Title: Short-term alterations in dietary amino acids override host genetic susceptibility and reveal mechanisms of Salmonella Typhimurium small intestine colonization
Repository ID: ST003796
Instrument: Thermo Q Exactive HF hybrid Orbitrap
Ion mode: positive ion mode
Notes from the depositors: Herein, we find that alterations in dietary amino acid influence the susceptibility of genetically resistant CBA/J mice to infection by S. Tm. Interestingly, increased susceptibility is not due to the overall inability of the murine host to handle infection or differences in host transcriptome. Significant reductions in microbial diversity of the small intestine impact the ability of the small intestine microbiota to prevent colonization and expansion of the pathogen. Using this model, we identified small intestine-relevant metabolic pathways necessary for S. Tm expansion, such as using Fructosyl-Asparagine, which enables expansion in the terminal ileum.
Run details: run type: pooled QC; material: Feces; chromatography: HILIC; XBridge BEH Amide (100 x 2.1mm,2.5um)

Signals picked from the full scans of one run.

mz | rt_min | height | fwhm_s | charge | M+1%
329.1495 | 4.43 | 4.8e5 | 7 | - | -
173.1399 | 4.44 | 6.8e5 | 7 | 1 | 10
230.1582 | 4.47 | 1.4e6 | 6 | 1 | 4
302.1499 | 4.47 | 7.7e5 | 4 | 1 | 25
314.0916 | 4.47 | 7.3e5 | 5 | 1 | 14
150.0776 | 4.47 | 4.8e5 | 6 | 1 | 9
327.1523 | 4.48 | 7.1e5 | 4 | 1 | 14
490.1457 | 4.48 | 4.3e5 | 3 | 1 | 24
362.2172 | 4.48 | 1.7e6 | 6 | 1 | 19
312.1413 | 4.48 | 3.9e5 | 4 | 1 | 13
116.0818 | 4.49 | 9.8e5 | 6 | - | -
285.0755 | 4.49 | 6.5e5 | 5 | 1 | 15
385.1604 | 4.49 | 6.4e5 | 4 | 1 | 23
528.2993 | 4.49 | 9.3e5 | 9 | - | -
120.1019 | 4.50 | 2.6e6 | 9 | 1 | 6
192.0881 | 4.50 | 1.2e6 | 9 | 1 | 10
568.2915 | 4.50 | 8.8e5 | 8 | 1 | 32
475.1348 | 4.50 | 5.9e5 | 3 | - | -
139.0584 | 4.50 | 4.4e5 | 6 | - | -
153.0538 | 4.51 | 7.1e5 | 6 | 1 | 8
130.0500 | 4.51 | 6.8e5 | 6 | - | -
135.0302 | 4.51 | 6.4e5 | 6 | - | -
74.0964 | 4.51 | 3.4e6 | 12 | - | -
255.0650 | 4.51 | 2.1e6 | 5 | - | -
375.1874 | 4.51 | 1.7e6 | 5 | 1 | 19
182.0813 | 4.52 | 2.6e6 | 2 | - | -
190.0711 | 4.52 | 9.8e5 | 4 | 1 | 9
249.1268 | 4.54 | 6.5e5 | 7 | - | -
532.2940 | 4.55 | 1.4e6 | 9 | - | -
700.3860 | 4.55 | 6.9e5 | 7 | 2 | 83
713.0667 | 4.55 | 1.2e6 | 7 | 1 | 17
717.0609 | 4.55 | 5.7e5 | 8 | - | -
709.0727 | 4.56 | 5.0e5 | 8 | 1 | 13
711.0697 | 4.56 | 9.7e5 | 7 | 1 | 14
102.1278 | 4.56 | 4.3e5 | 59 | - | -
126.0220 | 4.56 | 4.2e5 | 5 | - | -
549.3204 | 4.57 | 1.8e6 | 9 | - | -
597.2874 | 4.57 | 1.4e6 | 8 | 1 | 29
217.0973 | 4.58 | 5.3e5 | 6 | 1 | 12
183.0847 | 4.60 | 7.6e5 | 7 | - | -
346.1608 | 4.61 | 1.0e6 | 6 | 1 | 16
670.3794 | 4.61 | 5.4e5 | 6 | 1 | 41
349.1505 | 4.61 | 5.2e5 | 6 | 1 | 19
176.0555 | 4.62 | 1.0e6 | 3 | 1 | 7
158.0449 | 4.62 | 7.5e5 | 3 | 1 | 6
303.0645 | 4.62 | 5.2e5 | 4 | 1 | 12
407.2387 | 4.62 | 5.5e5 | 13 | 1 | 18
263.1390 | 4.64 | 2.1e6 | 6 | 1 | 14
154.0975 | 4.65 | 4.6e5 | 8 | - | -
74.0964 | 4.65 | 3.3e6 | 2 | - | -
212.1030 | 4.65 | 6.7e5 | 8 | 1 | 10
202.1074 | 4.65 | 4.7e5 | 7 | 1 | 11
326.2073 | 4.67 | 7.1e5 | 23 | - | -
146.0924 | 4.67 | 2.5e6 | 1 | - | -
643.4217 | 4.67 | 8.1e5 | 6 | - | -
664.4001 | 4.68 | 5.9e5 | 5 | - | -
642.4182 | 4.69 | 2.5e6 | 6 | - | -
278.1709 | 4.69 | 8.2e5 | 5 | 1 | 14
120.0655 | 4.69 | 8.3e5 | 5 | - | -
347.0905 | 4.69 | 4.0e5 | 5 | 1 | 14
215.1027 | 4.70 | 2.3e6 | 5 | 1 | 11
233.1132 | 4.70 | 1.8e6 | 5 | 1 | 11
255.0950 | 4.70 | 1.6e6 | 5 | 1 | 12
487.2009 | 4.71 | 6.1e5 | 3 | 1 | 18
104.1070 | 4.72 | 1.1e6 | 15 | - | -
277.1506 | 4.72 | 4.3e5 | 4 | - | -
332.2178 | 4.72 | 2.0e6 | 7 | 1 | 15
913.5149 | 4.73 | 3.2e6 | 6 | 1 | 51
441.3725 | 4.73 | 6.1e5 | 6 | 1 | 31
935.4968 | 4.73 | 5.7e5 | 8 | 1 | 47
423.3618 | 4.73 | 4.2e5 | 5 | - | -
463.2582 | 4.73 | 5.4e5 | 7 | 1 | 21
437.2029 | 4.74 | 1.2e6 | 3 | 1 | 21
74.0964 | 4.75 | 3.3e6 | 6 | - | -
167.0896 | 4.76 | 1.8e6 | 1 | - | -
174.1365 | 4.77 | 1.2e6 | 1 | - | -
295.1651 | 4.77 | 3.0e6 | 6 | 1 | 16
550.3234 | 4.77 | 1.6e6 | 6 | 1 | 32
159.0917 | 4.78 | 2.1e6 | 3 | - | -
166.0827 | 4.79 | 4.9e5 | 2 | - | -
358.1606 | 4.79 | 8.1e5 | 6 | 1 | 21
166.0816 | 4.79 | 6.5e5 | 3 | - | -
302.2073 | 4.79 | 2.4e6 | 10 | 1 | 17
506.2965 | 4.79 | 6.2e5 | 7 | - | -
782.9110 | 4.79 | 4.3e5 | 9 | 2 | 83
791.4242 | 4.79 | 4.1e5 | 8 | 2 | 82
159.0917 | 4.80 | 2.3e6 | 3 | 1 | 12
157.0761 | 4.80 | 1.2e6 | 7 | - | -
562.2504 | 4.80 | 6.6e5 | 5 | 1 | 23
334.1798 | 4.80 | 5.3e5 | 4 | 1 | 17
205.0915 | 4.80 | 4.5e5 | 5 | - | -
530.2971 | 4.80 | 4.3e5 | 17 | 1 | 38
288.1916 | 4.80 | 2.0e6 | 6 | 1 | 16
484.3127 | 4.80 | 1.6e6 | 5 | - | -
492.2814 | 4.80 | 9.6e5 | 4 | 1 | 27
132.0808 | 4.80 | 9.4e5 | 6 | - | -
495.2810 | 4.81 | 7.6e5 | 7 | - | -
431.1923 | 4.81 | 6.1e5 | 6 | - | -
412.2055 | 4.81 | 1.4e6 | 4 | 1 | 22
421.2436 | 4.81 | 7.0e5 | 5 | - | -
